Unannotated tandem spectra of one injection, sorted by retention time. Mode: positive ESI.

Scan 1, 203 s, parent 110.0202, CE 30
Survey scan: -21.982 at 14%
1) 58.7252 245
2) 61.2457 286
3) 65.7874 278
4) 68.5294 1000
5) 83.6708 244
6) 97.4217 349
7) 97.4268 399

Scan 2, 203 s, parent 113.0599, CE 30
1) 57.2761 1000

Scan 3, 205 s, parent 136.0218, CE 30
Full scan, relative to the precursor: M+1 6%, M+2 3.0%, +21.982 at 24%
1) 69.0393 782
2) 113.8842 591
3) 116.0952 542
4) 136.0215 1000

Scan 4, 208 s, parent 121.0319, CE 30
1) 76.6101 1000
2) 99.7003 869

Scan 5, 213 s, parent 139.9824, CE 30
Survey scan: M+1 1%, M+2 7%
1) 54.0779 180
2) 69.7752 341
3) 73.1774 168
4) 97.4237 303
5) 116.9664 1000
6) 139.9825 702

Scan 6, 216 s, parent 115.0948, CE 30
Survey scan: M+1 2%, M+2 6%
1) 50.8192 422
2) 51.7756 401
3) 58.4550 461
4) 61.2085 459
5) 66.6596 376
6) 68.1665 420
7) 68.8004 1000
8) 68.8042 812
9) 84.0182 448
10) 97.1359 416
11) 97.4221 714
12) 104.3511 411
13) 112.2592 353

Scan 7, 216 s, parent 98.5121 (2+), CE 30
1) 53.0392 69
2) 55.0550 138
3) 56.9429 48
4) 57.9354 67
5) 70.0657 133
6) 71.0496 97
7) 72.9377 139
8) 79.0547 205
9) 81.0702 1000
10) 87.0042 233
11) 90.9475 81
12) 97.0093 57
13) 113.9639 164
14) 131.9740 87

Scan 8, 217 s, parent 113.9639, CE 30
1) 56.6390 811
2) 64.2231 1000
3) 109.8763 840

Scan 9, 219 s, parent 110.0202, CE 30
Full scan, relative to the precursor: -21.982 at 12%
1) 55.6774 797
2) 58.6256 742
3) 59.5340 857
4) 97.4231 1000
5) 97.8013 781

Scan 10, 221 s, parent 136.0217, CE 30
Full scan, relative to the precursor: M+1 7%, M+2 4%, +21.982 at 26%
1) 56.7779 258
2) 72.3269 259
3) 79.7631 278
4) 91.7251 268
5) 97.4246 292
6) 107.0642 249
7) 116.7197 250
8) 117.5318 271
9) 136.0216 1000

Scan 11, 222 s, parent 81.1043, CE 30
1) 53.0393 125
2) 56.9655 75
3) 65.9942 48
4) 79.0546 301
5) 81.1043 1000

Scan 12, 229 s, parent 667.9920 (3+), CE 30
1) 138.0551 1000
2) 144.0659 182
3) 168.0659 241
4) 186.0762 230
5) 204.0872 550
6) 239.1037 96
7) 789.4018 175
8) 789.9050 113
9) 881.9387 103
10) 882.4380 126
11) 890.9421 188
12) 891.4391 224
13) 899.9462 104
14) 900.4459 147

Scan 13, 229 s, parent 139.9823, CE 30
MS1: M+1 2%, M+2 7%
1) 51.8583 197
2) 53.6355 179
3) 58.9235 191
4) 70.3371 215
5) 116.9660 1000
6) 126.6630 232
7) 139.9822 560

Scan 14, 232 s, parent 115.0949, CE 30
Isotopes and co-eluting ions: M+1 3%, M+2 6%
1) 65.1823 220
2) 68.5629 1000
3) 70.2415 242
4) 73.7268 217
5) 97.4220 319
6) 97.4269 308
7) 102.3716 199

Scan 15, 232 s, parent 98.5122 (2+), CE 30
1) 55.0549 162
2) 56.0502 67
3) 56.9430 53
4) 57.0342 65
5) 57.9355 118
6) 70.0657 147
7) 71.0498 83
8) 72.9377 180
9) 79.0546 302
10) 81.0702 1000
11) 87.0044 246
12) 113.9638 261
13) 115.9641 61
14) 131.9742 130

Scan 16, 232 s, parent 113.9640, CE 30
1) 50.8521 739
2) 97.4268 1000

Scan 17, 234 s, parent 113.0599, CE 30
1) 53.1048 921
2) 59.1081 918
3) 86.3247 825
4) 88.1294 1000
5) 97.4217 923

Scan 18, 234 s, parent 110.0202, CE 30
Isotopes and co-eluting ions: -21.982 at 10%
1) 54.4202 849
2) 70.6034 1000
3) 75.2941 737
4) 75.9097 926
5) 84.0758 794

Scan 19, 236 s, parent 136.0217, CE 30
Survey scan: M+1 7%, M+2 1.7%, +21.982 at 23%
1) 57.4996 361
2) 61.5161 392
3) 84.1564 420
4) 97.4264 613
5) 107.8184 431
6) 122.6828 392
7) 136.0216 1000

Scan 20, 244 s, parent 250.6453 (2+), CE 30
1) 59.0499 151
2) 70.0656 1000
3) 72.0812 84
4) 86.0966 259
5) 88.0395 95
6) 98.9842 413
7) 117.0912 46
8) 153.5817 70
9) 197.6324 48
10) 229.1548 94
11) 255.1083 279
12) 256.1119 52
13) 272.1359 167
14) 369.1873 55

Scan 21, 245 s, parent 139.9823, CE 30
1) 80.9455 249
2) 116.9660 1000
3) 125.1653 166
4) 139.9820 459

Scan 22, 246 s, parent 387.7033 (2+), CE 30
1) 70.0657 1000
2) 84.0811 173
3) 86.0966 357
4) 87.0554 251
5) 88.0395 263
6) 129.1021 135
7) 147.1128 91
8) 215.1392 643
9) 230.0777 156
10) 244.1659 236
11) 331.1989 117
12) 370.6771 95
13) 387.7038 133
14) 432.2472 155

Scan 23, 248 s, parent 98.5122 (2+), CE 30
1) 53.0391 95
2) 55.0549 263
3) 57.0341 104
4) 57.9354 123
5) 70.0656 195
6) 71.0497 130
7) 72.9377 143
8) 79.0545 353
9) 81.0702 1000
10) 87.0041 327
11) 97.0099 71
12) 98.5122 88
13) 113.9638 207
14) 131.9742 115

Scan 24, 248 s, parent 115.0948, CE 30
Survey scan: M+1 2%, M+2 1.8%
1) 57.0514 181
2) 57.3246 206
3) 68.5626 1000
4) 97.4257 524

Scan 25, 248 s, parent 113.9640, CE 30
1) 50.4682 585
2) 54.9350 555
3) 56.8312 568
4) 60.0225 544
5) 69.8612 614
6) 70.4753 1000
7) 92.1346 596
8) 102.3953 704

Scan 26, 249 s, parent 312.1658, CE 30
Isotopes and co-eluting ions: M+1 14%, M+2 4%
1) 70.0657 1000
2) 72.0813 396
3) 84.0809 352
4) 86.0963 327
5) 116.0709 528
6) 136.0762 506
7) 213.1224 296

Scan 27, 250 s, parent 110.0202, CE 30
1) 51.7343 797
2) 54.8923 1000
3) 80.5824 803
4) 86.6719 720
5) 98.7567 848

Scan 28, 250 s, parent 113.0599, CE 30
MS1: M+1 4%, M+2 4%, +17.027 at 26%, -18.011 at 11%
1) 65.0322 823
2) 84.3974 902
3) 102.6636 1000

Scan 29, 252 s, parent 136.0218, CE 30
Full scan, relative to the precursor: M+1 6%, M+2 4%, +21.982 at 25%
1) 61.5155 243
2) 70.7565 277
3) 78.1680 221
4) 93.7367 229
5) 94.7103 236
6) 136.0217 1000

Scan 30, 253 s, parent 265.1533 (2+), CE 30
1) 70.0657 1000
2) 72.0814 79
3) 76.0397 52
4) 84.0812 140
5) 86.0966 152
6) 88.0395 76
7) 120.0807 434
8) 129.1021 174
9) 173.0921 209
10) 209.0919 65
11) 226.1181 61
12) 241.1549 54
13) 244.1298 81
14) 357.2145 112

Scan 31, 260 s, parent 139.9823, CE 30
1) 50.0145 168
2) 80.9449 177
3) 116.9660 1000
4) 139.9817 462

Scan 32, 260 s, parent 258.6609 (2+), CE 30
1) 69.0704 82
2) 70.0656 241
3) 72.0813 1000
4) 84.0446 124
5) 84.0810 178
6) 86.0967 440
7) 89.0594 80
8) 102.0549 107
9) 116.0706 125
10) 120.0807 83
11) 131.0733 81
12) 239.1498 206
13) 241.1534 135
14) 417.2464 192

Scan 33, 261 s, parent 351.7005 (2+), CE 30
1) 68.5416 116
2) 70.0657 1000
3) 72.0813 270
4) 86.0966 103
5) 110.0713 479
6) 120.0809 262
7) 169.1340 194
8) 197.1291 137
9) 215.1392 142
10) 292.1420 146
11) 302.1659 195
12) 302.6675 79
13) 351.6997 94
14) 506.2715 202

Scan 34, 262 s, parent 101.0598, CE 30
1) 91.6500 1000

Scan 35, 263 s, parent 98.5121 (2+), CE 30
1) 53.0394 75
2) 55.0549 156
3) 56.9429 75
4) 57.9354 108
5) 68.7322 164
6) 70.0657 145
7) 71.0497 99
8) 72.9375 186
9) 79.0545 304
10) 81.0701 1000
11) 87.0042 152
12) 113.9638 219
13) 116.9944 70
14) 131.9743 173

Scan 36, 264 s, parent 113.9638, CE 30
1) 68.4782 1000
2) 97.4259 592

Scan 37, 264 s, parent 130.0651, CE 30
1) 68.9887 1000
2) 71.1288 400
3) 76.3823 416
4) 79.4413 366
5) 91.4948 442
6) 97.4232 858
7) 100.5876 462
8) 102.9608 429
9) 103.2813 390

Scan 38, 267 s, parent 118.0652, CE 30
1) 59.7185 1000
2) 84.8423 979
3) 96.2448 977

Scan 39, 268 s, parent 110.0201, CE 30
1) 52.6772 269
2) 52.9806 262
3) 54.4426 257
4) 63.9491 282
5) 66.5189 282
6) 66.9151 284
7) 68.7953 1000
8) 97.4229 399

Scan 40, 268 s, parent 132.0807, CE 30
1) 51.7259 682
2) 58.1882 745
3) 81.1864 777
4) 84.0400 731
5) 97.4242 1000
6) 107.0228 854

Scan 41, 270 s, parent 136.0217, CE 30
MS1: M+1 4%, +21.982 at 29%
1) 51.8471 407
2) 56.4520 418
3) 57.1773 379
4) 57.5125 429
5) 58.3757 395
6) 58.7536 404
7) 68.5472 384
8) 69.2678 641
9) 69.2711 878
10) 71.9687 372
11) 136.0211 1000

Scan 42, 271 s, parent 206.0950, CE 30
1) 118.0652 29
2) 119.0685 63
3) 133.0842 37
4) 145.0842 113
5) 146.0600 148
6) 147.0635 554
7) 160.0952 73
8) 171.0636 39
9) 188.0706 32
10) 189.0739 1000
11) 190.0762 32

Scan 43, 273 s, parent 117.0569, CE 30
1) 55.9747 389
2) 67.9046 390
3) 69.0495 1000
4) 83.9428 453

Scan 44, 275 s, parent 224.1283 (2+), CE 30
1) 58.0658 93
2) 60.0813 67
3) 79.0545 81
4) 93.0699 238
5) 120.0808 42
6) 121.0648 165
7) 121.0841 44
8) 136.0757 88
9) 155.9746 64
10) 165.0547 450
11) 167.0897 41
12) 177.9558 74
13) 200.9724 79
14) 224.1281 1000

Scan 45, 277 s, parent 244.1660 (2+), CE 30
1) 69.0705 92
2) 70.0656 85
3) 72.0812 113
4) 84.0809 202
5) 86.0966 1000
6) 87.0555 50
7) 129.1023 191
8) 130.0862 101
9) 141.1020 78
10) 144.0808 56
11) 147.1130 139
12) 200.1387 36
13) 227.1390 66
14) 260.1964 105

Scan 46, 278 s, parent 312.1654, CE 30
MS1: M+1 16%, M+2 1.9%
1) 70.0659 1000
2) 84.0810 498
3) 86.0968 770
4) 87.0443 726
5) 103.0391 913
6) 110.0715 966
7) 120.0810 942
8) 136.0761 643
9) 141.1020 567
10) 156.0772 532
11) 165.0542 438
12) 169.0968 514
13) 221.1022 461
14) 249.1255 527

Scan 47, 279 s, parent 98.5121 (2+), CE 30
1) 53.0393 74
2) 55.0549 139
3) 56.9429 60
4) 57.9354 140
5) 68.2916 250
6) 70.0657 147
7) 71.0496 101
8) 72.9377 143
9) 79.0545 289
10) 81.0702 1000
11) 87.0042 198
12) 113.9638 196
13) 131.9743 68
14) 177.6748 59

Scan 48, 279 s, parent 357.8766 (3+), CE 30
1) 84.0446 343
2) 84.0809 364
3) 86.0966 1000
4) 103.0392 288
5) 116.0706 824
6) 129.1020 374
7) 132.1022 298
8) 181.0974 294
9) 187.1444 535
10) 209.0923 288
11) 217.1189 251
12) 429.2462 612
13) 429.7471 260
14) 485.7869 229

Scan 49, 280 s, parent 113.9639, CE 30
1) 67.7117 185
2) 67.7939 180
3) 68.4793 1000
4) 77.9571 188
5) 84.4528 191
6) 97.4237 590

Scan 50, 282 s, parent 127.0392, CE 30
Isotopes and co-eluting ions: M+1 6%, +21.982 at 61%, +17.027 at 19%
1) 50.0650 911
2) 57.1771 858
3) 71.4562 1000
4) 73.9947 914
5) 75.7205 904

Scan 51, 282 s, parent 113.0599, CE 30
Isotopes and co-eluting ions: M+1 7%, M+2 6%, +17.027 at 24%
1) 57.7681 169
2) 68.1780 1000
3) 97.4252 543

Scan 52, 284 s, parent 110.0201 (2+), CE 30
1) 72.0216 826
2) 120.7000 882
3) 133.3375 881
4) 166.4122 905
5) 182.5871 1000
6) 184.9831 954

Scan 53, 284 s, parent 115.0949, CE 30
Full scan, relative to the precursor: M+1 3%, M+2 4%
1) 50.8580 904
2) 84.5686 794
3) 98.6357 1000

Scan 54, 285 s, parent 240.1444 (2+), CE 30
1) 68.2773 172
2) 68.2812 119
3) 70.0657 76
4) 73.0289 1000
5) 84.0811 215
6) 86.0968 161
7) 89.0598 649
8) 90.0633 104
9) 97.4212 101
10) 97.4273 110
11) 107.0704 78
12) 133.0858 480
13) 195.1228 998
14) 223.1181 178

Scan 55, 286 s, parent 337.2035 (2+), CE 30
1) 56.0500 151
2) 70.0656 145
3) 74.0605 1000
4) 84.0446 177
5) 86.0966 635
6) 120.0806 109
7) 129.0657 167
8) 175.1190 276
9) 216.0979 174
10) 288.2027 328
11) 341.1823 107
12) 458.3084 447
13) 555.3235 139
14) 572.3555 115

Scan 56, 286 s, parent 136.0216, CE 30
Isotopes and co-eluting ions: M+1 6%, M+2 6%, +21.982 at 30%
1) 51.3845 419
2) 52.4302 414
3) 81.9120 494
4) 86.3458 437
5) 88.3848 448
6) 98.2876 439
7) 118.4807 491
8) 118.8658 419
9) 127.3054 457
10) 136.0212 1000

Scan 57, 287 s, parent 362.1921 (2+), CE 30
1) 74.0604 232
2) 84.0446 114
3) 86.0967 201
4) 101.0711 84
5) 102.0551 101
6) 132.1018 90
7) 140.0703 250
8) 168.0656 141
9) 185.0919 129
10) 197.1283 74
11) 203.1025 760
12) 231.0976 1000
13) 243.1330 138
14) 362.1929 321

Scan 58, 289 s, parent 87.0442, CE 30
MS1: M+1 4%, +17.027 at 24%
1) 53.0393 56
2) 59.0497 41
3) 70.0656 1000
4) 71.0497 120
5) 87.0441 168

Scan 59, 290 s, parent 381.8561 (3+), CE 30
1) 87.0555 210
2) 110.0713 1000
3) 117.0658 424
4) 120.0809 218
5) 145.0610 320
6) 156.0769 834
7) 216.0983 192
8) 376.1826 151
9) 381.8567 167
10) 443.2318 157
11) 500.2532 346
12) 500.7562 184
13) 528.7634 298
14) 529.2674 199

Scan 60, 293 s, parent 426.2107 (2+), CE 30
1) 70.0656 810
2) 72.0812 264
3) 84.0809 365
4) 88.0393 421
5) 102.0549 286
6) 129.1019 258
7) 147.1126 265
8) 181.0605 246
9) 217.0819 527
10) 237.1235 261
11) 244.1656 1000
12) 245.0763 542
13) 417.2056 420
14) 607.3456 419

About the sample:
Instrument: Thermo Scientific Q Exactive Plus
Repository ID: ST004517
